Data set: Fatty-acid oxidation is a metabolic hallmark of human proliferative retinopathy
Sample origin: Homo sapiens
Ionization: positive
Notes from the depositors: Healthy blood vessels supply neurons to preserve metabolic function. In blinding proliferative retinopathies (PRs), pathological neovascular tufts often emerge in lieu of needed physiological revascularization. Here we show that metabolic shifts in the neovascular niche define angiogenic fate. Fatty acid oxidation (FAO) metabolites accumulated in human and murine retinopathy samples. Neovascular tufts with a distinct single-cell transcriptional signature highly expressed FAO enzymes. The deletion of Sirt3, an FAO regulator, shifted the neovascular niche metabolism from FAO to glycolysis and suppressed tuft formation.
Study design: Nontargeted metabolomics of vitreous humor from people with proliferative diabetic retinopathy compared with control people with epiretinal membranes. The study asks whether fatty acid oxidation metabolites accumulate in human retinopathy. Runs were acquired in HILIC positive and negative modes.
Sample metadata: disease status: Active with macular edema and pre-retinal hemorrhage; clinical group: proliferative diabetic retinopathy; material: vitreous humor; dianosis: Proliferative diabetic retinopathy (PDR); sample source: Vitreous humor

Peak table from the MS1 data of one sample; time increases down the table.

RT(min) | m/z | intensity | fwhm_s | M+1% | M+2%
1.78 | 365.268 | 8.1e4 | 5 | - | -
1.78 | 297.242 | 7.7e5 | 7 | 19 | -
1.78 | 167.034 | 6.9e5 | 3 | - | -
1.78 | 241.216 | 6.3e5 | 5 | 17 | -
1.78 | 362.217 | 5.0e5 | 8 | - | -
1.78 | 105.033 | 3.4e5 | 6 | - | -
1.78 | 325.237 | 3.3e5 | 6 | - | -
1.78 | 355.284 | 3.1e5 | 5 | - | -
1.78 | 83.085 | 2.4e5 | 14 | - | -
1.78 | 235.206 | 2.0e5 | 9 | - | -
1.78 | 177.055 | 2.0e5 | 4 | - | -
1.78 | 237.221 | 1.7e5 | 8 | - | -
1.78 | 597.218 | 1.6e5 | 4 | - | -
1.78 | 355.248 | 1.5e5 | 5 | - | -
1.78 | 299.222 | 1.5e5 | 8 | - | -
1.78 | 485.238 | 1.4e5 | 5 | - | -
1.78 | 177.164 | 1.4e5 | 12 | - | -
1.78 | 383.279 | 1.3e5 | 8 | - | -
1.78 | 287.237 | 1.1e5 | 4 | - | -
1.78 | 619.199 | 1.0e5 | 2 | - | -
1.78 | 155.143 | 9.9e4 | 10 | - | -
1.78 | 261.221 | 9.6e4 | 7 | - | -
1.78 | 259.206 | 9.0e4 | 4 | - | -
1.79 | 341.196 | 6.4e5 | 7 | 22 | -
1.79 | 277.216 | 5.3e5 | 6 | 21 | -
1.79 | 614.244 | 5.1e5 | 4 | 29 | -
1.79 | 251.201 | 4.7e5 | 8 | - | -
1.79 | 430.243 | 4.7e5 | 5 | 21 | -
1.79 | 225.185 | 4.2e5 | 12 | - | -
1.79 | 502.264 | 4.1e5 | 6 | - | -
1.79 | 269.211 | 3.5e5 | 9 | - | -
1.79 | 165.164 | 2.6e5 | 8 | - | -
1.79 | 225.091 | 2.6e5 | 4 | - | -
1.79 | 289.216 | 2.3e5 | 6 | - | -
1.79 | 293.247 | 2.2e5 | 6 | - | -
1.79 | 339.253 | 1.9e5 | 6 | - | -
1.79 | 291.232 | 1.8e5 | 6 | - | -
1.79 | 97.101 | 1.6e5 | 14 | - | -
1.79 | 251.237 | 1.5e5 | 5 | - | -
1.79 | 193.195 | 1.3e5 | 7 | - | -
1.79 | 341.268 | 1.1e5 | 7 | - | -
1.79 | 303.232 | 1.1e5 | 7 | - | -
1.79 | 239.237 | 1.0e5 | 7 | - | -
1.79 | 346.259 | 7.1e4 | 5 | - | -
1.80 | 227.200 | 1.2e6 | 5 | 13 | -
1.80 | 330.264 | 7.3e5 | 4 | 20 | -
1.80 | 313.237 | 7.1e5 | 5 | 21 | -
1.80 | 194.118 | 4.2e5 | 4 | - | -
1.80 | 239.200 | 4.0e5 | 8 | - | -
1.80 | 435.201 | 3.8e5 | 4 | - | -
1.80 | 270.279 | 3.7e5 | 4 | - | -
1.80 | 265.216 | 3.6e5 | 8 | - | -
1.80 | 191.179 | 3.5e5 | 9 | - | -
1.80 | 283.227 | 2.4e5 | 7 | - | -
1.80 | 315.195 | 2.2e5 | 3 | - | -
1.80 | 323.258 | 2.0e5 | 8 | - | -
1.80 | 223.206 | 2.0e5 | 8 | - | -
1.80 | 492.223 | 1.8e5 | 3 | - | -
1.80 | 335.220 | 1.7e5 | 8 | - | -
1.80 | 225.221 | 1.6e5 | 9 | - | -
1.80 | 452.228 | 1.6e5 | 3 | - | -
1.80 | 249.221 | 1.5e5 | 8 | - | -
1.80 | 353.269 | 1.4e5 | 8 | - | -
1.80 | 311.258 | 1.4e5 | 10 | - | -
1.80 | 205.195 | 1.3e5 | 12 | - | -
1.80 | 228.149 | 1.2e5 | 2 | - | -
1.80 | 271.206 | 1.1e5 | 5 | - | -
1.80 | 490.265 | 1.0e5 | 7 | - | -
1.80 | 476.285 | 9.1e4 | 7 | - | -
1.81 | 324.196 | 5.0e5 | 3 | - | -
1.81 | 213.185 | 4.2e5 | 6 | - | -
1.81 | 283.079 | 3.0e5 | 4 | - | -
1.81 | 285.206 | 2.7e5 | 7 | - | -
1.81 | 311.222 | 2.4e5 | 9 | - | -
1.81 | 341.232 | 1.7e5 | 4 | - | -
1.81 | 436.254 | 1.4e5 | 8 | - | -
1.81 | 195.174 | 1.4e5 | 10 | - | -
1.81 | 369.263 | 1.3e5 | 8 | - | -
1.81 | 302.233 | 1.2e5 | 4 | - | -
1.81 | 275.237 | 9.2e4 | 4 | - | -
1.81 | 289.194 | 8.9e4 | 3 | - | -
1.82 | 267.195 | 1.1e6 | 6 | 15 | -
1.82 | 322.180 | 1.1e6 | 4 | 22 | -
1.82 | 180.102 | 6.9e5 | 4 | - | -
1.82 | 255.195 | 5.0e5 | 6 | - | -
1.82 | 281.211 | 2.7e5 | 8 | - | -
1.82 | 553.187 | 2.4e5 | 5 | - | -
1.82 | 115.039 | 2.1e5 | 4 | - | -
1.82 | 319.227 | 1.5e5 | 5 | - | -
1.82 | 294.155 | 1.2e5 | 3 | - | -
1.82 | 238.188 | 1.1e5 | 6 | - | -
1.82 | 213.076 | 1.1e5 | 2 | - | -
1.82 | 503.268 | 1.0e5 | 5 | - | -
1.82 | 416.264 | 9.5e4 | 5 | - | -
1.82 | 339.217 | 9.3e4 | 9 | - | -
1.82 | 365.232 | 8.7e4 | 5 | - | -
1.83 | 219.195 | 9.0e5 | 4 | 12 | 33
1.83 | 478.205 | 5.9e5 | 4 | 29 | -
1.83 | 304.175 | 3.3e5 | 10 | - | -
1.83 | 207.174 | 2.7e5 | 14 | - | -
1.83 | 351.253 | 2.1e5 | 7 | - | -
1.83 | 279.195 | 1.9e5 | 9 | - | -
1.83 | 263.201 | 1.8e5 | 10 | - | -
1.83 | 236.222 | 1.5e5 | 3 | - | -
1.83 | 323.222 | 1.4e5 | 10 | - | -
1.83 | 304.212 | 1.1e5 | 5 | - | -
1.83 | 231.086 | 1.1e5 | 3 | - | -
1.83 | 474.270 | 9.4e4 | 6 | - | -
1.83 | 337.237 | 9.4e4 | 7 | - | -
1.83 | 145.122 | 9.4e4 | 4 | - | -
1.84 | 388.160 | 6.2e5 | 4 | - | -
1.84 | 449.149 | 5.2e5 | 4 | - | -
1.84 | 299.113 | 5.1e5 | 4 | - | -
1.84 | 209.190 | 3.6e5 | 7 | - | -
1.84 | 302.196 | 3.3e5 | 6 | - | -
1.84 | 353.123 | 2.7e5 | 8 | - | -
1.84 | 322.186 | 2.5e5 | 7 | - | -
1.84 | 327.216 | 2.4e5 | 7 | - | -
1.84 | 376.197 | 2.3e5 | 7 | - | -
1.84 | 141.127 | 2.1e5 | 11 | - | -
1.84 | 293.211 | 1.9e5 | 10 | - | -
1.84 | 297.206 | 1.8e5 | 8 | - | -
1.84 | 282.279 | 1.4e5 | 3 | - | -
1.84 | 331.002 | 1.4e5 | 4 | - | -
1.84 | 166.086 | 1.4e5 | 3 | - | -
1.84 | 252.997 | 1.4e5 | 3 | - | -
1.84 | 317.196 | 1.2e5 | 2 | - | -
1.84 | 367.248 | 1.1e5 | 6 | - | -
1.84 | 275.201 | 1.0e5 | 6 | - | -
1.85 | 123.117 | 9.7e5 | 11 | - | -
1.85 | 253.180 | 7.8e5 | 9 | 17 | -
1.85 | 227.091 | 7.5e5 | 4 | - | -
1.85 | 329.005 | 6.0e5 | 3 | - | -
1.85 | 223.169 | 5.7e5 | 8 | - | -
1.85 | 327.008 | 5.1e5 | 4 | - | -
1.85 | 219.174 | 5.1e5 | 7 | 21 | -
1.85 | 235.169 | 4.8e5 | 9 | - | -
1.85 | 371.134 | 3.4e5 | 4 | - | -
1.85 | 127.112 | 3.3e5 | 14 | - | -
1.85 | 251.000 | 2.7e5 | 3 | - | -
1.85 | 281.175 | 2.7e5 | 8 | - | -
1.85 | 413.305 | 2.6e5 | 3 | - | -
1.85 | 265.180 | 2.5e5 | 13 | - | -
1.85 | 295.190 | 2.5e5 | 14 | - | -
1.85 | 283.190 | 2.4e5 | 10 | - | -
1.85 | 346.222 | 2.2e5 | 8 | - | -
1.85 | 418.243 | 2.1e5 | 8 | - | -
1.85 | 258.134 | 2.1e5 | 4 | - | -
1.85 | 257.175 | 2.0e5 | 5 | - | -
1.85 | 332.207 | 2.0e5 | 6 | - | -
1.85 | 277.143 | 1.7e5 | 6 | - | -
1.85 | 189.164 | 1.4e5 | 15 | - | -
1.85 | 402.249 | 1.3e5 | 8 | - | -
1.85 | 313.201 | 1.2e5 | 8 | - | -
1.85 | 330.227 | 1.0e5 | 3 | - | -
1.85 | 460.181 | 1.0e5 | 2 | - | -
1.85 | 446.275 | 8.6e4 | 5 | - | -
1.85 | 329.232 | 8.3e4 | 9 | - | -
1.85 | 265.104 | 4.3e5 | 4 | - | -
1.85 | 197.154 | 3.3e5 | 9 | - | -
1.85 | 285.170 | 3.1e5 | 7 | - | -
1.85 | 221.153 | 3.0e5 | 10 | - | -
1.85 | 309.206 | 2.8e5 | 7 | - | -
1.85 | 167.143 | 2.5e5 | 8 | - | -
1.85 | 236.113 | 2.3e5 | 3 | - | -
1.85 | 418.176 | 2.1e5 | 6 | - | -
1.85 | 408.223 | 2.0e5 | 8 | - | -
1.85 | 434.238 | 1.9e5 | 7 | - | -
1.85 | 388.233 | 1.6e5 | 6 | - | -
1.85 | 358.222 | 1.3e5 | 8 | - | -
1.85 | 369.227 | 1.1e5 | 6 | - | -
1.85 | 329.196 | 1.1e5 | 8 | - | -
1.85 | 314.160 | 1.0e5 | 8 | - | -
1.85 | 288.217 | 1.0e5 | 3 | - | -
1.85 | 385.222 | 1.0e5 | 7 | - | -
1.85 | 189.127 | 9.9e4 | 4 | - | -
1.85 | 292.175 | 9.0e4 | 5 | - | -
1.85 | 462.270 | 8.8e4 | 5 | - | -
1.85 | 355.175 | 8.8e4 | 5 | - | -
1.86 | 87.044 | 8.3e5 | 4 | - | -
1.86 | 205.143 | 7.2e5 | 4 | - | -
1.86 | 271.190 | 4.3e5 | 5 | - | -
1.86 | 299.185 | 3.5e5 | 4 | - | -
1.86 | 159.065 | 3.5e5 | 3 | - | -
1.86 | 229.107 | 3.2e5 | 4 | - | -
1.86 | 243.159 | 2.5e5 | 6 | - | -
1.86 | 246.134 | 2.2e5 | 4 | - | -
1.86 | 185.154 | 2.1e5 | 13 | - | -
1.86 | 258.170 | 2.0e5 | 4 | - | -
1.86 | 291.195 | 2.0e5 | 7 | - | -
1.86 | 316.212 | 1.4e5 | 9 | - | -
1.86 | 358.186 | 1.1e5 | 4 | - | -
1.86 | 256.154 | 1.1e5 | 4 | - | -
1.86 | 357.227 | 1.1e5 | 3 | - | -
1.86 | 203.143 | 1.0e5 | 7 | - | -
1.86 | 316.139 | 1.0e5 | 2 | - | -
1.86 | 462.233 | 9.1e4 | 4 | - | -
1.86 | 112.084 | 9.0e4 | 7 | - | -
1.87 | 119.085 | 1.2e6 | 6 | - | -
1.87 | 99.044 | 1.1e6 | 8 | - | -
1.87 | 213.148 | 5.7e5 | 5 | - | -
1.87 | 239.164 | 4.5e5 | 9 | - | -
1.87 | 432.192 | 4.3e5 | 3 | - | -
1.87 | 140.011 | 4.2e5 | 3 | - | -
1.87 | 301.165 | 4.0e5 | 7 | - | -
1.87 | 288.180 | 3.1e5 | 6 | - | -
1.87 | 215.128 | 3.0e5 | 15 | - | -
1.87 | 183.138 | 2.8e5 | 10 | - | -
1.87 | 311.185 | 2.7e5 | 14 | - | -
1.87 | 344.243 | 2.6e5 | 4 | - | -
1.87 | 360.201 | 2.3e5 | 9 | - | -
1.87 | 205.159 | 2.2e5 | 6 | - | -
1.87 | 336.201 | 2.2e5 | 4 | - | -
1.87 | 448.254 | 2.1e5 | 9 | - | -
1.87 | 189.148 | 2.0e5 | 3 | - | -
1.87 | 380.228 | 2.0e5 | 4 | - | -
1.87 | 357.191 | 1.9e5 | 7 | - | -
1.87 | 306.191 | 1.9e5 | 6 | - | -
1.87 | 141.055 | 1.7e5 | 9 | - | -
1.87 | 330.191 | 1.7e5 | 7 | - | -
1.87 | 217.159 | 1.7e5 | 7 | - | -
1.87 | 263.164 | 1.6e5 | 9 | - | -
1.87 | 362.181 | 1.6e5 | 13 | - | -
1.87 | 525.197 | 1.6e5 | 7 | - | -
1.87 | 288.144 | 1.5e5 | 6 | - | -
1.87 | 276.181 | 1.5e5 | 5 | - | -
1.87 | 448.187 | 1.5e5 | 3 | - | -
1.87 | 315.144 | 1.4e5 | 14 | - | -
1.87 | 343.175 | 1.4e5 | 6 | - | -
1.87 | 420.223 | 1.4e5 | 7 | - | -
1.87 | 339.180 | 1.4e5 | 8 | - | -
1.87 | 406.207 | 1.4e5 | 13 | - | -
1.87 | 374.181 | 1.3e5 | 3 | - | -
1.87 | 402.212 | 1.2e5 | 6 | - | -
1.87 | 460.254 | 1.1e5 | 7 | - | -
1.87 | 431.227 | 1.1e5 | 3 | - | -
1.87 | 383.243 | 1.1e5 | 6 | - | -
1.87 | 261.185 | 1.0e5 | 4 | - | -
1.87 | 404.192 | 9.6e4 | 4 | - | -
1.88 | 195.138 | 1.1e6 | 5 | 17 | -
1.88 | 127.075 | 8.7e5 | 6 | - | -
1.88 | 157.086 | 6.5e5 | 8 | - | -
1.88 | 332.170 | 6.3e5 | 4 | - | -
1.88 | 241.143 | 4.9e5 | 5 | - | -
1.88 | 276.144 | 4.7e5 | 4 | - | -
1.88 | 374.217 | 3.3e5 | 6 | - | -
1.88 | 255.159 | 3.1e5 | 8 | - | -
1.88 | 241.107 | 3.1e5 | 4 | - | -
1.88 | 271.154 | 3.0e5 | 7 | - | -
1.88 | 302.160 | 3.0e5 | 8 | - | -
1.88 | 261.242 | 2.9e5 | 5 | - | -
1.88 | 262.165 | 2.9e5 | 4 | - | -
1.88 | 390.212 | 2.8e5 | 8 | - | -
1.88 | 325.201 | 2.7e5 | 15 | - | -
1.88 | 265.143 | 2.7e5 | 14 | - | -
1.88 | 199.133 | 2.5e5 | 6 | - | -
1.88 | 113.096 | 2.3e5 | 14 | - | -
1.88 | 327.180 | 2.1e5 | 7 | - | -
1.88 | 404.228 | 1.9e5 | 10 | - | -
1.88 | 285.133 | 1.8e5 | 6 | - | -
1.88 | 641.260 | 1.8e5 | 3 | - | -
1.88 | 350.181 | 1.7e5 | 5 | - | -
1.88 | 300.181 | 1.6e5 | 5 | - | -
1.88 | 348.165 | 1.6e5 | 6 | - | -
1.88 | 230.175 | 1.5e5 | 5 | - | -
1.88 | 344.207 | 1.5e5 | 7 | - | -
1.88 | 360.238 | 1.5e5 | 7 | - | -
1.88 | 432.259 | 1.4e5 | 9 | - | -
1.88 | 343.211 | 1.3e5 | 7 | - | -
1.88 | 420.259 | 1.3e5 | 9 | - | -
1.88 | 259.154 | 1.3e5 | 3 | - | -
1.88 | 351.217 | 1.2e5 | 12 | - | -
1.88 | 372.202 | 1.2e5 | 6 | - | -
1.88 | 367.211 | 1.1e5 | 7 | - | -
1.88 | 290.196 | 1.1e5 | 3 | - | -
1.88 | 450.233 | 1.1e5 | 10 | - | -
1.88 | 138.099 | 9.7e4 | 7 | - | -
1.88 | 353.196 | 9.5e4 | 4 | - | -
1.88 | 385.186 | 9.1e4 | 2 | - | -
1.88 | 392.191 | 9.0e4 | 3 | - | -
1.89 | 171.101 | 7.8e5 | 9 | - | -
1.89 | 229.143 | 3.8e5 | 6 | - | -
1.89 | 329.149 | 2.7e5 | 5 | - | -
1.89 | 244.154 | 2.6e5 | 4 | - | -
1.89 | 346.186 | 2.3e5 | 6 | - | -
1.89 | 316.175 | 2.2e5 | 12 | - | -
1.89 | 172.133 | 1.7e5 | 5 | - | -
1.89 | 364.196 | 1.5e5 | 8 | - | -
1.89 | 464.249 | 1.5e5 | 15 | - | -
1.89 | 262.129 | 1.2e5 | 4 | - | -
1.89 | 404.264 | 1.1e5 | 7 | - | -
1.89 | 300.144 | 9.8e4 | 3 | - | -
1.89 | 98.068 | 9.6e4 | 12 | - | -
1.90 | 320.170 | 3.5e5 | 4 | - | -
1.90 | 355.284 | 2.1e5 | 4 | - | -
1.90 | 429.227 | 1.5e5 | 3 | - | -
1.90 | 352.197 | 1.5e5 | 3 | - | -
1.90 | 355.211 | 1.1e5 | 5 | - | -
1.90 | 215.088 | 9.7e4 | 4 | - | -
1.90 | 212.136 | 9.2e4 | 3 | - | -
1.91 | 274.165 | 1.1e6 | 4 | - | -
1.91 | 239.128 | 7.7e5 | 8 | - | -
1.91 | 133.064 | 6.8e5 | 2 | - | -
1.91 | 355.224 | 6.2e5 | 3 | - | -
1.91 | 272.149 | 4.6e5 | 4 | - | -
1.91 | 289.274 | 3.2e5 | 5 | - | -
1.91 | 274.128 | 2.6e5 | 4 | - | -
1.91 | 218.139 | 1.3e5 | 4 | - | -
1.91 | 319.284 | 1.3e5 | 3 | - | -
1.91 | 482.405 | 1.1e5 | 6 | - | -
1.92 | 416.226 | 2.4e5 | 5 | - | -
1.92 | 246.170 | 2.4e5 | 3 | - | -
1.92 | 246.116 | 1.6e5 | 3 | - | -
1.92 | 105.033 | 1.4e5 | 4 | - | -
1.92 | 199.073 | 1.2e5 | 2 | - | -
1.92 | 182.985 | 1.2e5 | 3 | - | -
1.92 | 116.079 | 1.2e5 | 6 | - | -
1.92 | 522.290 | 8.9e4 | 4 | - | -
1.92 | 147.065 | 9.5e5 | 4 | - | -
1.92 | 421.232 | 6.2e5 | 5 | 25 | -
1.92 | 277.107 | 3.8e5 | 4 | - | -
1.92 | 446.254 | 3.4e5 | 3 | - | -
1.92 | 127.039 | 3.0e5 | 4 | - | -
1.92 | 263.128 | 3.0e5 | 4 | - | -
1.92 | 99.811 | 2.6e5 | 3 | - | -
1.92 | 488.300 | 2.6e5 | 4 | - | -
1.92 | 376.233 | 2.3e5 | 11 | - | -
1.92 | 132.081 | 2.3e5 | 3 | - | -
1.92 | 117.070 | 2.2e5 | 5 | - | -
1.92 | 104.052 | 1.8e5 | 4 | - | -
1.92 | 415.436 | 1.2e5 | 2 | - | -
1.93 | 133.065 | 8.0e5 | 3 | - | -
1.93 | 103.801 | 6.7e5 | 4 | - | -
1.93 | 416.200 | 3.9e5 | 4 | - | -
1.93 | 312.326 | 3.8e5 | 5 | - | -
1.93 | 416.175 | 3.3e5 | 4 | - | -
1.93 | 444.307 | 2.7e5 | 4 | - | -
1.93 | 143.070 | 2.6e5 | 10 | - | -
1.93 | 459.249 | 2.0e5 | 3 | - | -
1.93 | 414.255 | 1.9e5 | 4 | - | -
1.93 | 133.063 | 1.8e5 | 2 | - | -
1.93 | 366.373 | 1.4e5 | 2 | - | -
1.93 | 414.983 | 1.3e5 | 3 | - | -
1.93 | 414.247 | 8.7e4 | 2 | - | -
1.94 | 129.054 | 5.8e5 | 5 | - | -
1.94 | 260.149 | 4.8e5 | 7 | - | -
1.94 | 111.044 | 4.5e5 | 18 | - | -
1.94 | 279.123 | 4.2e5 | 4 | - | -
1.94 | 275.258 | 3.7e5 | 3 | - | -
1.94 | 381.217 | 3.0e5 | 6 | - | -
1.94 | 564.498 | 2.3e5 | 5 | - | -
1.94 | 375.201 | 2.2e5 | 3 | - | -
1.94 | 204.123 | 1.8e5 | 3 | - | -
1.94 | 219.121 | 1.5e5 | 3 | - | -
1.94 | 203.106 | 1.4e5 | 4 | - | -
1.94 | 130.159 | 1.2e5 | 6 | - | -
1.94 | 215.089 | 1.1e5 | 4 | - | -
1.95 | 213.102 | 9.7e5 | 3 | - | -
1.95 | 340.357 | 5.9e5 | 4 | 28 | -
1.95 | 450.269 | 5.2e5 | 4 | - | -
1.95 | 336.290 | 4.5e5 | 3 | - | -
1.95 | 392.228 | 4.5e5 | 4 | - | -
1.95 | 278.160 | 4.3e5 | 5 | - | -
1.95 | 256.227 | 3.7e5 | 6 | - | -
1.95 | 224.164 | 3.6e5 | 4 | - | -
1.95 | 128.107 | 2.6e5 | 6 | - | -
1.95 | 145.101 | 1.6e5 | 7 | - | -
1.95 | 308.295 | 1.5e5 | 3 | - | -
1.95 | 526.431 | 1.1e5 | 4 | - | -
1.96 | 175.148 | 9.2e5 | 4 | 19 | -
1.96 | 227.164 | 7.7e5 | 4 | - | -
1.96 | 181.159 | 6.4e5 | 4 | - | -
1.96 | 254.211 | 6.2e5 | 5 | - | -
1.96 | 149.132 | 4.9e5 | 5 | - | -
1.96 | 170.154 | 3.8e5 | 5 | - | -
1.96 | 368.316 | 3.4e5 | 3 | - | -
1.96 | 408.308 | 2.9e5 | 4 | - | -
1.96 | 320.207 | 2.5e5 | 4 | - | -
1.96 | 252.144 | 2.3e5 | 3 | - | -
1.96 | 250.178 | 1.6e5 | 4 | - | -
1.96 | 94.065 | 1.5e5 | 6 | - | -
1.96 | 245.102 | 1.5e5 | 4 | - | -
1.96 | 343.175 | 1.2e5 | 5 | - | -
1.96 | 472.339 | 1.1e5 | 3 | - | -
1.96 | 180.110 | 1.1e5 | 8 | - | -
1.96 | 205.159 | 9.4e4 | 3 | - | -
1.97 | 163.148 | 1.0e6 | 4 | - | -
1.97 | 237.185 | 7.6e5 | 5 | - | -
1.97 | 218.117 | 6.4e5 | 5 | - | -
1.97 | 431.384 | 4.8e5 | 3 | - | -
1.97 | 107.070 | 4.3e5 | 9 | - | -
1.97 | 245.175 | 3.9e5 | 4 | - | -
1.97 | 190.122 | 3.6e5 | 6 | - | -
1.97 | 310.310 | 3.3e5 | 4 | - | -
1.97 | 273.133 | 3.1e5 | 5 | - | -
1.97 | 331.248 | 2.3e5 | 3 | - | -
1.97 | 359.206 | 2.2e5 | 4 | - | -
1.97 | 332.207 | 2.2e5 | 6 | - | -
1.97 | 494.192 | 1.6e5 | 5 | - | -
1.97 | 86.060 | 1.6e5 | 6 | - | -
